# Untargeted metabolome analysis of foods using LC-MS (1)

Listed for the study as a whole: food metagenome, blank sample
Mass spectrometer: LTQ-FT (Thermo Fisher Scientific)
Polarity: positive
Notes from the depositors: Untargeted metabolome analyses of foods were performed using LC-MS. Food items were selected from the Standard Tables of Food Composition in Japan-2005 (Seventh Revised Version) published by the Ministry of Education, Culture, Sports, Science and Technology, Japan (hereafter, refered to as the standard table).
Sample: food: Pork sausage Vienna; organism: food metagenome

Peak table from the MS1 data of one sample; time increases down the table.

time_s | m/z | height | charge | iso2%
1132 | 516.723 | 1.6e4 | - | -
1132 | 552.414 | 1.5e4 | - | -
1132 | 450.222 | 1.5e4 | - | -
1132 | 565.606 | 1.5e4 | - | -
1133 | 843.093 | 9.1e4 | - | -
1133 | 614.738 | 8.0e4 | - | -
1133 | 517.715 | 7.9e4 | - | -
1133 | 519.210 | 7.4e4 | 1 | -
1133 | 748.640 | 7.0e4 | - | -
1133 | 562.070 | 7.0e4 | - | -
1133 | 747.084 | 6.9e4 | - | -
1133 | 677.019 | 6.7e4 | - | -
1133 | 673.217 | 6.6e4 | - | -
1133 | 561.193 | 6.5e4 | - | -
1133 | 560.319 | 6.4e4 | - | -
1133 | 959.672 | 6.3e4 | - | -
1133 | 675.747 | 6.1e4 | - | -
1133 | 481.132 | 5.0e4 | - | -
1133 | 847.064 | 4.8e4 | - | -
1133 | 839.158 | 4.5e4 | - | -
1133 | 846.068 | 4.2e4 | - | -
1133 | 518.461 | 3.8e4 | - | -
1133 | 518.835 | 3.8e4 | - | -
1133 | 613.790 | 3.7e4 | - | -
1133 | 965.319 | 3.6e4 | 1 | -
1133 | 274.081 | 3.3e4 | - | -
1133 | 559.447 | 3.1e4 | - | -
1133 | 674.480 | 3.1e4 | - | -
1133 | 671.960 | 3.1e4 | - | -
1133 | 295.066 | 2.9e4 | - | -
1133 | 450.504 | 2.8e4 | - | -
1133 | 560.756 | 2.8e4 | - | -
1133 | 519.585 | 2.6e4 | - | -
1133 | 840.138 | 2.3e4 | - | -
1133 | 1110.749 | 2.1e4 | - | -
1133 | 747.861 | 2.1e4 | - | -
1133 | 517.342 | 2.1e4 | - | -
1133 | 749.419 | 2.0e4 | - | -
1133 | 963.529 | 2.0e4 | - | -
1133 | 559.883 | 1.9e4 | - | -
1133 | 480.810 | 1.8e4 | - | -
1133 | 752.556 | 1.8e4 | - | -
1133 | 750.984 | 1.7e4 | - | -
1133 | 520.337 | 1.7e4 | - | -
1133 | 609.529 | 1.7e4 | - | -
1134 | 755.245 | 5.5e4 | - | -
1134 | 966.117 | 3.2e4 | - | -
1134 | 519.960 | 1.9e4 | - | -
1134 | 789.165 | 1.7e4 | - | -
1134 | 613.805 | 1.7e4 | - | -
1134 | 517.591 | 1.6e4 | - | -
1134 | 394.591 | 1.6e4 | - | -
1134 | 451.069 | 1.5e4 | - | -
1136 | 182.080 | 5.3e4 | - | -
1136 | 349.054 | 1.8e4 | - | -
1136 | 424.958 | 1.5e4 | - | -
1137 | 182.081 | 6.3e4 | - | -
1137 | 848.302 | 5.9e4 | 1 | -
1137 | 530.128 | 4.5e4 | - | -
1137 | 1010.355 | 3.0e4 | - | -
1137 | 690.548 | 2.1e4 | - | -
1137 | 941.238 | 1.9e4 | - | -
1137 | 552.442 | 1.5e4 | - | -
1139 | 182.081 | 6.3e4 | - | -
1141 | 1023.325 | 7.2e4 | 1 | -
1141 | 268.140 | 4.9e4 | - | -
1141 | 567.179 | 4.6e4 | - | -
1141 | 371.144 | 2.4e4 | - | -
1141 | 779.187 | 2.4e4 | - | -
1141 | 1098.363 | 1.7e4 | - | -
1141 | 615.175 | 1.6e4 | - | -
1142 | 862.277 | 3.9e4 | - | -
1142 | 321.165 | 2.3e4 | - | -
1142 | 724.288 | 1.6e4 | - | -
1144 | 474.218 | 7.2e4 | 1 | -
1144 | 636.270 | 7.0e4 | 1 | -
1144 | 798.323 | 3.9e4 | 1 | -
1146 | 241.154 | 2.3e4 | - | -
1148 | 527.157 | 2.8e4 | - | -
1150 | 649.218 | 1.5e4 | - | -
1154 | 589.161 | 1.5e4 | - | -
1155 | 567.179 | 4.7e4 | - | -
1155 | 1097.364 | 3.9e4 | 1 | 17
1155 | 578.194 | 3.3e4 | 1 | -
1155 | 657.248 | 2.3e4 | 1 | -
1157 | 883.257 | 6.6e4 | 1 | 10
1157 | 562.210 | 3.9e4 | 1 | -
1157 | 1291.409 | 3.8e4 | 1 | 23
1157 | 241.155 | 3.0e4 | 1 | -
1157 | 469.097 | 2.1e4 | - | -
1157 | 544.200 | 1.9e4 | - | -
1157 | 663.247 | 1.8e4 | - | -
1161 | 446.152 | 5.5e4 | 1 | -
1161 | 795.240 | 3.0e4 | 1 | -
1165 | 365.105 | 2.6e4 | - | -
1169 | 667.229 | 2.7e4 | 1 | 12
1169 | 527.158 | 2.6e4 | 1 | -
1169 | 689.211 | 1.9e4 | 1 | -
1169 | 649.218 | 1.6e4 | 1 | -
1171 | 829.282 | 2.1e4 | - | -
1174 | 593.193 | 6.7e4 | 1 | -
1174 | 700.222 | 1.6e4 | - | -
1176 | 284.099 | 7.3e4 | 1 | -
1176 | 660.193 | 6.8e4 | 1 | -
1176 | 699.221 | 5.9e4 | 1 | -
1176 | 291.070 | 1.9e4 | - | -
1178 | 575.124 | 2.1e4 | - | -
1178 | 416.141 | 2.0e4 | - | -
1180 | 611.204 | 5.3e4 | 1 | -
1180 | 382.147 | 3.4e4 | 1 | -
1180 | 270.085 | 2.1e4 | - | -
1180 | 529.225 | 2.0e4 | - | -
1182 | 270.090 | 4.8e4 | 1 | -
1182 | 1088.341 | 2.8e4 | 1 | -
1182 | 564.128 | 2.7e4 | 2 | -
1182 | 698.169 | 2.3e4 | - | -
1182 | 495.194 | 2.1e4 | - | -
1182 | 400.153 | 1.8e4 | - | -
1184 | 935.310 | 7.2e4 | 1 | 18
1184 | 805.250 | 4.7e4 | 1 | -
1184 | 964.821 | 4.0e4 | - | -
1184 | 614.738 | 4.0e4 | - | -
1184 | 962.239 | 3.9e4 | - | -
1184 | 1341.412 | 3.8e4 | 1 | 24
1184 | 959.671 | 3.0e4 | - | -
1184 | 747.084 | 2.9e4 | - | -
1184 | 748.639 | 2.8e4 | - | -
1184 | 1127.632 | 2.6e4 | - | -
1184 | 1122.353 | 2.3e4 | - | -
1184 | 269.081 | 2.2e4 | - | -
1184 | 610.563 | 2.1e4 | - | -
1184 | 832.210 | 1.7e4 | - | -
1184 | 1203.390 | 1.6e4 | 1 | -
1184 | 845.074 | 1.5e4 | - | -
1184 | 482.099 | 1.4e4 | - | -
1186 | 562.950 | 3.8e4 | - | -
1186 | 967.417 | 3.5e4 | - | -
1186 | 1124.108 | 3.3e4 | - | -
1186 | 1120.604 | 3.2e4 | - | -
1186 | 562.070 | 3.2e4 | - | -
1186 | 675.748 | 2.9e4 | - | -
1186 | 560.318 | 2.8e4 | - | -
1186 | 673.217 | 2.8e4 | - | -
1186 | 1041.338 | 2.5e4 | 1 | -
1186 | 481.132 | 2.4e4 | - | -
1186 | 563.833 | 2.3e4 | - | -
1186 | 478.168 | 2.0e4 | - | -
1186 | 1125.867 | 2.0e4 | - | -
1186 | 613.689 | 1.9e4 | - | -
1186 | 518.461 | 1.8e4 | - | -
1186 | 671.959 | 1.6e4 | - | -
1186 | 483.721 | 1.6e4 | - | -
1186 | 615.791 | 1.6e4 | - | -
1186 | 1343.871 | 1.6e4 | - | -
1186 | 674.480 | 1.5e4 | - | -
1188 | 843.093 | 4.3e4 | - | -
1188 | 519.210 | 3.1e4 | - | -
1188 | 847.065 | 2.2e4 | - | -
1188 | 846.069 | 1.9e4 | - | -
1188 | 1348.910 | 1.6e4 | - | -
1188 | 483.071 | 1.5e4 | - | -
1188 | 559.447 | 1.5e4 | - | -
1188 | 520.714 | 1.5e4 | 2 | -
1190 | 839.158 | 2.0e4 | - | -
1192 | 575.124 | 3.2e4 | 1 | -
1192 | 755.245 | 1.9e4 | - | -
1194 | 798.320 | 5.5e4 | 1 | -
1194 | 351.176 | 4.3e4 | - | -
1195 | 960.375 | 2.6e4 | 1 | -
1195 | 522.378 | 1.7e4 | 1 | -
1195 | 132.101 | 1.6e4 | - | -
1201 | 633.185 | 2.6e4 | 1 | -
1207 | 527.158 | 2.4e4 | 1 | -
1207 | 689.210 | 1.6e4 | - | -
1215 | 365.105 | 2.2e4 | - | -
1215 | 649.218 | 1.7e4 | - | -
1217 | 593.193 | 8.7e4 | 1 | 4
1222 | 829.281 | 2.0e4 | - | -
1245 | 401.214 | 2.7e4 | 1 | -
1247 | 667.228 | 2.9e4 | - | -
1251 | 522.202 | 1.6e4 | - | -
1266 | 262.165 | 2.0e4 | 1 | -
1354 | 311.179 | 1.8e4 | - | -
1363 | 431.140 | 1.8e4 | - | -
1379 | 408.143 | 1.5e4 | 1 | -
1407 | 424.138 | 1.9e4 | 1 | -
1447 | 263.069 | 4.2e4 | 1 | 4
1447 | 263.068 | 1.7e4 | 1 | 11
1448 | 263.069 | 4.2e4 | 1 | 4
1461 | 424.138 | 1.6e4 | 1 | -
1484 | 166.086 | 1.5e4 | - | -
1493 | 166.086 | 1.5e4 | 1 | -
1528 | 276.180 | 1.7e4 | 1 | -
1545 | 556.180 | 2.2e4 | 1 | -
1550 | 407.228 | 3.4e4 | - | -
1567 | 166.085 | 1.9e4 | - | -
1580 | 464.250 | 8.3e4 | - | -
1584 | 629.328 | 3.8e4 | 1 | -
1584 | 1127.632 | 1.6e4 | - | -
1585 | 843.093 | 2.9e4 | - | -
